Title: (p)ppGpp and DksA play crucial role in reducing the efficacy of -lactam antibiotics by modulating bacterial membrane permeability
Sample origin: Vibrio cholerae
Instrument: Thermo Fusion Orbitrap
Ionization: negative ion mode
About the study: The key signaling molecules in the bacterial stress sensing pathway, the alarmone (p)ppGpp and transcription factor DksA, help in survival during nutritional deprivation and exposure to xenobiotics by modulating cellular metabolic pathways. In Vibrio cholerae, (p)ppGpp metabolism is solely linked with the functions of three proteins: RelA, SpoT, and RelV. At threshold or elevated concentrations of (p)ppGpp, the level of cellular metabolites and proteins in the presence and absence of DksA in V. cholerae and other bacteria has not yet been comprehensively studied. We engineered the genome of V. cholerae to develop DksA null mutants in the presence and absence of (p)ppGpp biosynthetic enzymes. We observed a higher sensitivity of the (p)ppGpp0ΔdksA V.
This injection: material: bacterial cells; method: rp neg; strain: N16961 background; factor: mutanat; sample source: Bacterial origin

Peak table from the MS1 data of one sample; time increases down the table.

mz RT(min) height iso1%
291.9864 8.20 9.7e3 -
332.9221 8.20 7.4e3 -
224.9793 8.20 6.7e3 -
315.8777 8.20 6.0e3 -
299.0162 8.20 5.9e3 -
492.8990 8.20 5.2e3 -
188.9331 8.20 5.2e3 -
536.8845 8.20 5.0e3 -
277.9952 8.23 1.1e4 -
213.0156 8.23 8.8e3 -
229.0100 8.23 8.5e3 -
372.9018 8.23 7.6e3 -
217.8656 8.23 5.4e3 -
127.0011 8.23 5.1e3 -
207.0050 8.26 1.7e4 -
302.9912 8.26 1.0e4 -
340.8996 8.26 9.8e3 -
317.8925 8.26 9.3e3 -
219.0051 8.26 9.2e3 -
164.0352 8.26 7.3e3 -
269.0420 8.26 7.3e3 -
288.9367 8.26 7.1e3 -
400.9095 8.26 6.5e3 -
230.9000 8.26 6.1e3 -
154.9327 8.26 6.0e3 -
381.8682 8.26 5.4e3 -
91.0142 8.29 1.6e4 -
230.9890 8.29 1.1e4 -
447.9186 8.29 7.4e3 -
228.9636 8.29 7.1e3 -
277.0085 8.29 7.0e3 -
283.0213 8.29 6.6e3 -
447.1301 8.29 6.1e3 -
243.9563 8.32 1.8e4 -
90.9938 8.32 1.4e4 -
168.0301 8.32 1.3e4 -
196.9843 8.32 1.1e4 -
363.0288 8.32 8.2e3 -
103.9763 8.32 5.3e3 -
190.9937 8.35 2.3e4 -
307.0025 8.35 2.0e4 -
334.9976 8.35 1.5e4 -
90.9954 8.35 1.1e4 -
387.1147 8.35 7.6e3 -
321.9970 8.35 7.5e3 -
343.9789 8.35 5.8e3 -
293.9822 8.35 5.4e3 -
293.0068 8.38 3.0e4 -
309.9969 8.38 2.8e4 -
282.9780 8.38 9.7e3 -
422.9912 8.38 8.1e3 -
324.0125 8.38 7.8e3 -
239.0114 8.38 7.7e3 -
554.8908 8.38 7.4e3 -
640.8396 8.38 6.7e3 -
427.0414 8.38 5.7e3 -
208.9843 8.41 2.5e4 -
204.9894 8.41 2.3e4 -
333.0183 8.41 1.9e4 -
261.0168 8.41 1.3e4 -
248.9993 8.41 9.0e3 -
395.0349 8.41 7.9e3 -
206.9887 8.44 3.2e4 -
268.9852 8.44 3.1e4 -
160.9760 8.44 1.7e4 -
274.9962 8.47 2.1e4 -
263.0122 8.47 1.7e4 -
170.9874 8.47 1.4e4 -
262.9955 8.47 1.3e4 -
216.9372 8.47 1.2e4 -
385.8801 8.47 1.1e4 -
354.0030 8.47 1.1e4 -
337.0131 8.47 8.6e3 -
146.9828 8.47 7.2e3 -
576.8639 8.47 6.9e3 -
185.0031 8.47 6.6e3 -
514.8935 8.50 2.5e4 -
255.9220 8.50 2.0e4 -
272.9806 8.50 1.2e4 -
352.9881 8.50 1.2e4 -
379.0038 8.50 1.0e4 -
486.9034 8.50 9.9e3 -
325.9882 8.50 7.9e3 -
370.8868 8.50 7.6e3 -
155.0097 8.50 7.3e3 -
360.9748 8.50 6.1e3 -
327.9213 8.53 2.3e4 -
394.8910 8.53 2.2e4 -
319.0387 8.53 1.7e4 -
186.9988 8.53 1.6e4 -
248.9793 8.53 8.4e3 -
393.9757 8.53 6.8e3 -
275.8799 8.53 6.4e3 -
319.0025 8.55 2.6e4 -
350.9285 8.55 1.8e4 -
255.0263 8.55 1.8e4 -
232.9148 8.55 1.6e4 -
365.0245 8.55 1.5e4 -
396.9943 8.55 9.5e3 -
386.0091 8.55 8.9e3 -
